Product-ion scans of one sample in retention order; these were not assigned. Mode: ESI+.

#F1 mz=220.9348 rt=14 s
tall: 90.9767 96.9219 | medium: 82.9451 164.9303 | short: 80.9481 87.9772 104.1072 120.0035 159.0505 160.0541 164.0295 164.9209 177.0615 203.0533

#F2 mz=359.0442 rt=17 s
tall: 269.0486 359.0441 | medium: 199.9912 204.0247 287.0591 301.0385 | short: 62.9822 80.9480 132.0035 138.0530 255.0329 257.0486 270.0522 315.0542

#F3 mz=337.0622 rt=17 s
tall: 337.0620 | medium: 132.0036 203.0773 204.0247 279.0565 | short: 62.9822 138.0530 146.0191 175.0457 178.0090 217.0561 221.0874 233.0510 247.0666

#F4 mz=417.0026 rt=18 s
tall: 381.0260 | medium: 199.9912 359.0440 382.0294 | short: 62.9822 132.0036 204.0245 255.0327 269.0484 309.0413 323.0202 337.0358 353.0316 383.0312

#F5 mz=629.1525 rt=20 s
tall: 337.0621 | medium: 315.0801 338.0656 | short: 132.0036 138.0529 175.0455 203.0773 204.0247 217.0560 221.0876 233.0510 247.0667 279.0565 316.0834

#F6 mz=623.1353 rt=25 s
tall: 287.0554 331.0449 | medium: 225.0548 243.0654 269.0447 305.0657 332.0487 | short: 56.9653 181.0651 199.0762 251.0345 261.0764 288.0588 349.0553

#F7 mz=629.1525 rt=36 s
tall: 337.0622 | medium: 315.0802 338.0658 | short: 132.0036 132.0661 138.0533 160.0605 203.0772 204.0245 233.0511 247.0667 279.0564 293.0984 316.0831

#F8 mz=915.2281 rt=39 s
tall: 287.0550 331.0439 | medium: 225.0550 243.0651 269.0450 305.0656 | short: 203.7838 240.8241 260.0907 269.3076 281.9217 332.0490 439.9770 651.5761

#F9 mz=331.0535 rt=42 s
tall: 225.0548 287.0552 331.0553 | medium: 56.9653 181.0652 199.0762 243.0654 269.0447 305.0657 | short: 125.1077 142.0179 164.0236 251.0340 288.0593

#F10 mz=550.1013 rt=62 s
tall: 188.0711 | medium: 146.0604 189.0746 205.0976 | short: 112.0997 144.0811 147.0638 159.0917 206.1014 243.0063 302.0199 303.0264 346.0091 347.0165

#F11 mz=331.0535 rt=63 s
tall: 225.0547 243.0653 287.0552 331.0556 | medium: 56.9653 141.0122 164.0230 169.0069 181.0650 199.0760 269.0448 305.0652 | short: 125.1077 201.0337

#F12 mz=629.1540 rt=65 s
tall: 337.0622 | medium: 132.0658 160.0605 293.0977 315.0804 338.0659 | short: 88.0394 132.0032 156.1165 161.0639 203.0776 206.7718 292.9232 594.1306

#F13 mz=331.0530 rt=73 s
tall: 56.9652 225.0548 243.0653 269.0445 287.0553 331.0565 | medium: 125.1077 144.0336 181.0653 199.0761 200.0239 251.0346 288.0578 305.0661

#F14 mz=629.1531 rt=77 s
tall: 337.0621 | medium: 160.0605 293.0985 315.0807 338.0652 | short: 87.0348 104.9959 132.0658 188.0482 203.0778 204.0246 224.1275 275.7134 338.4091

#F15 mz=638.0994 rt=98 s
tall: 160.0605 293.0982 | medium: 132.0659 294.1024 | short: 101.9256 161.0640 243.7709 286.0685 330.2543 349.1108 352.3706 388.3145 420.1928 443.5316

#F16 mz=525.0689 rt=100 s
tall: 112.0998 302.0197 346.0100 | medium: 70.0655 114.9355 157.0063 172.0299 174.0090 243.0067 347.0144 | short: 114.9713 115.9794 258.0294 404.2522

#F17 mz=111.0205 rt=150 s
tall: 87.0041 88.0043 89.0020 | medium: 77.9990 97.0096 98.0073 | short: 55.0548 68.0498 70.0654 78.9992 79.0181 79.9968 83.0605 96.0095

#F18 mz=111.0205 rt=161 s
tall: 87.0042 88.0043 89.0021 | medium: 77.9990 97.0097 98.0073 | short: 56.9653 70.0655 78.9992 79.9968 83.0605 96.0094 98.9616 100.0245

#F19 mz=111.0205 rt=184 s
tall: 88.0043 89.0021 | medium: 87.0042 97.0097 98.0074 | short: 70.0654 77.9990 78.9992 79.0182 83.0605 90.0008 90.9477 96.0094 98.9614

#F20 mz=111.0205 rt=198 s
tall: 88.0043 89.0020 | medium: 87.0042 97.0097 98.0074 | short: 56.9653 70.0655 72.9374 77.9990 78.9992 79.0181 79.9969 83.0605 98.9614

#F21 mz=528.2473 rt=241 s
tall: 317.1750 | medium: 179.0705 318.1783 | short: 109.1016 139.1122 167.0867 180.0740 191.0709 219.1017 243.2110 299.1643 319.1822 335.2228 385.0824

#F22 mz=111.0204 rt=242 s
tall: 88.0044 89.0021 | medium: 87.0042 97.0097 98.0074 | short: 57.9353 70.0655 77.9990 78.9992 79.9968 90.0008 98.9615

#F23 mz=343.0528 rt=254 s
tall: 275.0656 | medium: 240.2324 276.0691 | short: 85.0286 91.8887 109.0651 112.0999 123.0807 184.0889 185.0969 272.0134 291.1965 301.1392 319.0760

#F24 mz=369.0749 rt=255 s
tall: 261.0422 284.0581 | medium: 185.0963 262.0457 263.0370 286.0539 | short: 91.8874 116.9723 233.0107 243.0316 251.0218 259.0271 261.0219 285.0624

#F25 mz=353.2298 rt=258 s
tall: 353.2303 | medium: 80.9481 90.9767 236.2381 308.9003 | short: 79.0545 85.0285 134.9986 135.1174 150.9771 193.9162 251.0098 264.7360 331.9161

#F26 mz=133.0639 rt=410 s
tall: 89.0021 | medium: 86.0966 90.0008 98.0074 117.9597 133.0639 | short: 65.0265 79.9969 88.0043 91.0006 93.0448 99.0061 118.9676 119.9574

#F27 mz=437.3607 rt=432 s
tall: 437.3605 | medium: 57.0704 71.0859 91.8880 123.0421 133.0864 239.1489 | short: 67.0546 85.1013 89.0599 177.1640 203.1261 207.9458 296.8374

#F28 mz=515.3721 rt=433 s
tall: 237.1463 247.1671 265.1777 273.1825 | medium: 248.1705 274.1861 291.1929 | short: 90.9765 123.0419 239.1625 266.1812 303.2310 333.2353 352.8854

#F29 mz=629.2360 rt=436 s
tall: 331.1031 | medium: 332.1064 343.1030 | short: 73.0470 91.0574 223.0637 225.0435 285.0100 299.0616 299.1141 313.0933 344.1068 355.0697 356.0710

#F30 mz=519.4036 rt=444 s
tall: 239.1619 | medium: 240.1654 303.2296 | short: 55.0548 57.0705 69.0704 81.0703 87.0443 95.0858 97.1015 223.1695 304.2335 503.4089 519.4036

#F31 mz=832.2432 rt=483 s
tall: 73.0471 91.0574 149.0453 167.0556 221.0847 239.0951 285.0099 299.0621 355.0703 | medium: 225.0431 281.0511 300.0634 356.0704 359.0283

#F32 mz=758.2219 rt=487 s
tall: 73.0471 91.0575 149.0452 167.0557 299.0619 | medium: 221.0845 225.0433 239.0954 281.0520 285.0099 300.0615 344.9766 355.0709 359.0290

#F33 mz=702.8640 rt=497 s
tall: 90.9767 158.9642 226.9517 | short: 91.8890 227.9550 294.9390 362.9266 430.9143

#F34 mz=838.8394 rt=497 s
tall: 90.9767 158.9642 226.9516 | medium: 362.9262 | short: 159.9679 227.9550 294.9390 430.9138 538.8610

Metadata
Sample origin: Homo sapiens
Acquired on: Q Exactive
Study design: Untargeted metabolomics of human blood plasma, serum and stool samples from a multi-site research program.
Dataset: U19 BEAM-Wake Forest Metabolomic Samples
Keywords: Serum, Plasma, Fecal
